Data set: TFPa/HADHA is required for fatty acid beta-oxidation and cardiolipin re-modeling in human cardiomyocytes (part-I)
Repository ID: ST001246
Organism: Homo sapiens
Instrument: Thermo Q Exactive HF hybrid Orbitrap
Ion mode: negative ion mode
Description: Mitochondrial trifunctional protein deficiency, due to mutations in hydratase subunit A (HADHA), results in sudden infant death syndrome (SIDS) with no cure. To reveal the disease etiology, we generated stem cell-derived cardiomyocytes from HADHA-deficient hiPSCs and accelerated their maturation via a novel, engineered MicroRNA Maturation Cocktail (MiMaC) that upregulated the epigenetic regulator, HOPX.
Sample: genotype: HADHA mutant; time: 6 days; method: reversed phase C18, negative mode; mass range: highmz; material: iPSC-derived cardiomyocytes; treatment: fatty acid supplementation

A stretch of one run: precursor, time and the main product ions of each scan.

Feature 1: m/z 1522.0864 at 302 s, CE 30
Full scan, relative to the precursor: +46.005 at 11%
85.2339	16
91.2192	19
108.1099	16
281.2490	64
303.2333	100
304.2462	76
331.5278	18
426.9144	16
584.7170	19
711.2592	23
764.5259	74
1193.6077	16

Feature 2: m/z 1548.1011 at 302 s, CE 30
83.7485	6
104.4589	6
183.4706	6
252.0477	6
281.2495	65
303.2332	100
304.2552	35
337.2545	6
507.5137	7
764.5225	60
833.8101	7

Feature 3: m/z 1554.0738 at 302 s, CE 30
72.7755	12
78.0653	14
91.6831	14
93.3036	13
97.5329	13
110.2320	14
144.4498	13
207.9787	15
281.2501	55
283.2648	100
304.2232	17
304.2614	56
419.2539	22
701.5029	27
731.4396	15
788.5479	22

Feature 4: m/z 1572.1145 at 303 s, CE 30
73.0234	23
85.4558	23
106.4609	23
113.1527	25
152.9943	35
183.5521	28
188.8434	22
273.6256	23
281.2473	31
283.2641	100
303.2336	26
304.2038	22
304.2576	87
349.7828	22
374.1433	21
521.1178	23
595.3668	31
788.5377	30

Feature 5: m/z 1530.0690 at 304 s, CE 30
131.7442	8
145.2416	10
281.2483	47
303.2335	100
304.2285	22
356.2676	10
758.2277	10
764.5219	48
1280.7838	11
1414.9485	12

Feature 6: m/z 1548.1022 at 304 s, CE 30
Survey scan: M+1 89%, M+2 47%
77.6312	14
94.2277	13
120.6062	15
175.4790	13
271.2236	15
281.2483	63
303.2340	100
304.2434	95
395.1193	16
397.7056	16
461.0681	14
712.9860	23
764.5239	60
812.8767	15
871.6453	17

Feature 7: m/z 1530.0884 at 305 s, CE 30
75.4453	18
86.0996	17
93.6303	23
107.0818	23
129.6121	20
281.2480	76
303.2333	95
304.2403	100
327.2326	31
328.5150	20
394.1093	20
711.1673	24
711.3087	21
746.5059	23
764.5272	42

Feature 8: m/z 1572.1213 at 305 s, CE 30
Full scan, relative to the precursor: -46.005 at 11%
91.3854	23
118.8753	22
158.8901	24
171.5062	23
281.2483	34
283.2633	100
304.2579	74
711.2905	32
788.5555	42
1357.4502	26

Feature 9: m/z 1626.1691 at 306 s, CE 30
71.7806	17
100.7224	21
113.3736	18
152.4609	21
232.9884	20
304.2491	100
305.2478	39
351.2053	19
363.0079	20
582.2730	24
630.7950	19
768.5548	34
865.7085	21
1238.2786	25
1577.4724	22

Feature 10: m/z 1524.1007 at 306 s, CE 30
83.9894	6
104.2972	5
109.7507	6
127.7459	6
153.9972	7
174.3352	6
279.2325	100
281.2470	49
304.2386	39
336.4160	6
410.0220	7
713.1677	12
740.5242	57

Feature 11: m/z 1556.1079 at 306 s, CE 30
78.9581	33
83.7858	28
153.6221	25
304.2239	58
304.2649	63
317.0773	28
327.2330	100
450.8948	30
550.0935	26
711.1863	34
772.5307	60
800.1794	30
1183.9878	33

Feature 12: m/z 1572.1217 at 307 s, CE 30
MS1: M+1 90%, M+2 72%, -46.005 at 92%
87.0955	17
96.0108	21
107.2142	16
113.1090	20
140.4093	18
152.9948	67
182.2099	21
209.6158	18
244.2129	16
281.2488	29
283.2636	93
304.2429	100
325.8879	21
540.7493	18
701.5078	27
711.2130	23
832.0677	21

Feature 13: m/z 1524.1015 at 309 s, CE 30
76.1041	15
81.4664	15
83.0501	15
119.0606	15
170.5296	17
180.5548	16
279.2329	100
281.2489	67
304.2317	68
711.2227	17
740.5206	28
786.0151	17
1385.3591	15

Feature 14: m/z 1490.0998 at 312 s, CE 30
78.9580	7
100.0601	7
237.1221	8
259.2475	7
303.2332	100
304.2569	36
436.2833	9
574.4382	7
722.5119	48

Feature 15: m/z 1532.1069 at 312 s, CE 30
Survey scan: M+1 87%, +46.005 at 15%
88.0109	14
92.1434	12
93.7004	13
100.3977	14
106.3894	12
116.9795	13
146.6401	12
150.7232	14
303.2343	100
304.2199	15
304.2571	57
412.5689	12
436.2808	17
722.5135	86

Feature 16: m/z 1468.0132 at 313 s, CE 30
93.9202	9
132.0421	8
182.8068	11
303.2333	100
304.2271	20
436.2848	14
711.1823	11
722.5128	57
1075.5094	10

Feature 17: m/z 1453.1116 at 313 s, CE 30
208.1981	5
283.6928	6
303.2327	100
304.2461	28
365.2197	5
436.2829	8
711.2390	8
722.5125	86

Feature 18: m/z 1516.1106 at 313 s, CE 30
87.6728	15
96.8447	12
148.5097	13
249.1878	13
253.4622	12
303.2327	100
304.2449	76
436.2823	15
722.5121	70
753.0657	12
1115.3177	15

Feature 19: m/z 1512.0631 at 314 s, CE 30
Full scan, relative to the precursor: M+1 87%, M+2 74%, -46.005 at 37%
72.4173	36
152.7730	39
281.2496	41
304.2254	59
304.2650	100
437.9903	36
607.1237	52

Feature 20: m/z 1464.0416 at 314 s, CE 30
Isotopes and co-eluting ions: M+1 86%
303.2329	100
304.2417	91
305.2516	23
334.0879	20
711.2858	34
722.5171	44
979.1853	23
1453.2610	21

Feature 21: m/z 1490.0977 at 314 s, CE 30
71.8754	13
196.9689	14
303.2342	100
304.2348	70
462.8589	15
519.6032	19
722.5079	64
738.4117	15
787.7426	15

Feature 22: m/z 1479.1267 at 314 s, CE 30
72.0306	9
97.9082	10
104.0323	9
124.9180	11
209.1800	10
301.2158	10
303.2342	78
304.2505	46
329.2489	96
462.3006	11
726.0566	12
748.5270	100
949.7905	10
1113.9392	12
1360.2075	13

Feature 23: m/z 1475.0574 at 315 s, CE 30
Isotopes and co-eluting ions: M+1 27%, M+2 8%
196.0386	11
254.0965	9
303.2334	79
304.2370	100
305.0807	9
305.2402	13
422.7855	10
432.7440	11
712.6022	13
730.7729	11
1177.8236	10

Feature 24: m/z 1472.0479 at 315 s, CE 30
78.9576	8
140.0107	4
196.0370	3
259.2427	7
303.2332	100
303.2731	3
304.2314	5
304.2716	3
329.2490	30
418.2737	3
436.2863	14
444.2846	2
462.2986	7
712.2853	2
722.5134	42
748.5306	51
1311.9097	2

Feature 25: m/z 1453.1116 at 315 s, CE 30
78.9577	9
140.0107	3
196.0367	5
259.2429	7
303.2332	100
303.2731	2
304.2505	6
418.2702	4
436.2836	14
712.9565	2
722.5143	60

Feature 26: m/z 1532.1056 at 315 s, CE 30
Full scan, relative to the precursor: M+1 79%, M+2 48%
78.9577	13
139.2567	11
148.8961	13
264.7529	13
303.2334	100
304.2317	56
304.2718	27
310.0092	12
551.7444	15
656.3083	12
700.7328	15
711.3137	18
722.5106	25
748.5280	27
907.3228	16
1101.0234	14

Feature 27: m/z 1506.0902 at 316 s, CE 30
75.9001	11
80.9973	9
98.5889	9
128.7455	8
175.4338	9
303.2332	100
304.2382	42
314.5728	9
333.5469	9
347.8387	9
464.0618	10
712.8402	15
712.9925	8
715.5768	12
722.5109	64
972.6090	10

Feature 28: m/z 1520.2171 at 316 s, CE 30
71.5134	10
72.0279	10
78.9578	20
84.7384	10
93.0528	9
94.9844	11
96.6510	11
97.7266	11
134.6879	10
141.7858	9
168.0425	38
201.5124	11
304.2588	34
417.2924	12
469.1358	11
538.5594	10
563.3969	11
711.3495	15
715.5770	100
1019.9973	10
1456.1184	11

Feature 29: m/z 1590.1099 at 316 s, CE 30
78.9574	22
217.9472	20
283.2622	32
304.2348	100
304.2727	36
713.2266	42
1034.5370	27

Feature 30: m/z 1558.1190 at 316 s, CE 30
99.0279	15
303.2330	100
304.2662	24
329.2498	21
388.1813	14
748.5228	54
1501.4014	17

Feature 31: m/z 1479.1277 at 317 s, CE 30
78.9580	9
140.0108	3
196.0372	3
259.2438	8
303.2332	100
304.2478	8
329.2482	25
436.2822	3
444.2890	3
462.3008	15
711.2812	2
748.5286	83

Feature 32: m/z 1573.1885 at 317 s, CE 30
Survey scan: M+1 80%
76.3721	16
78.9578	25
86.6530	18
93.7363	16
110.0174	19
110.2398	19
139.1793	16
144.5854	19
175.0667	18
304.2437	100
640.7303	20
711.2542	25
715.5792	65
1527.5236	23
1569.0637	19

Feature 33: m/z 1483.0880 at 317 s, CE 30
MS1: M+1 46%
99.1315	8
108.8804	8
164.9058	10
215.8575	8
277.0604	11
303.2326	100
304.2400	75
712.7952	14
712.9236	12
748.5258	19
749.5304	32

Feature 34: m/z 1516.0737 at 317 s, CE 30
158.6794	23
303.2321	32
304.2201	23
304.2571	100
305.2489	77
359.1608	20
711.2822	27
748.5308	35
766.5472	25
1085.6057	28
1282.4022	21
1495.1173	21

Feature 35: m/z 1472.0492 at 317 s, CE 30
78.9578	4
140.0099	4
196.0371	4
259.2445	4
272.9549	4
303.2328	100
304.2576	21
396.8707	4
436.2852	15
638.0333	4
712.9872	6
722.5171	36
748.5264	27

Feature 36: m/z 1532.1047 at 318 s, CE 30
78.9576	6
143.9682	5
227.7858	5
300.2932	5
303.2331	100
304.2485	31
386.1484	5
444.2878	6
462.3019	9
712.6158	8
748.5352	65
986.5590	6
1287.2545	6
1375.2690	5

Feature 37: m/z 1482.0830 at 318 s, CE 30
78.9579	5
128.9476	2
139.0771	2
140.0109	3
146.0295	3
163.8525	2
196.0365	4
217.1545	2
259.2429	5
303.2331	100
304.2390	14
304.2758	2
329.2496	6
444.2850	4
462.2993	15
748.5306	58
749.5365	5

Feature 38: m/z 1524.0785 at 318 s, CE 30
73.1242	24
78.9579	30
121.6607	28
123.5974	26
197.1404	26
264.9112	25
303.2345	100
304.2327	93
329.2490	60
699.9960	25
716.5797	57
748.5358	38
774.5445	97

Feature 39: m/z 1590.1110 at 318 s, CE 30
72.6277	33
91.3153	31
110.0168	34
123.1382	34
282.6342	48
283.2639	48
304.2239	78
304.2655	100
576.1938	47
713.5380	52

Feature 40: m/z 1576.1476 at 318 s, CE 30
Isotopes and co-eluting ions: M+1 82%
85.7857	17
86.9554	20
107.0233	19
110.3938	20
138.4925	22
255.2339	73
304.2397	100
305.2496	39
712.9657	31
718.5400	24
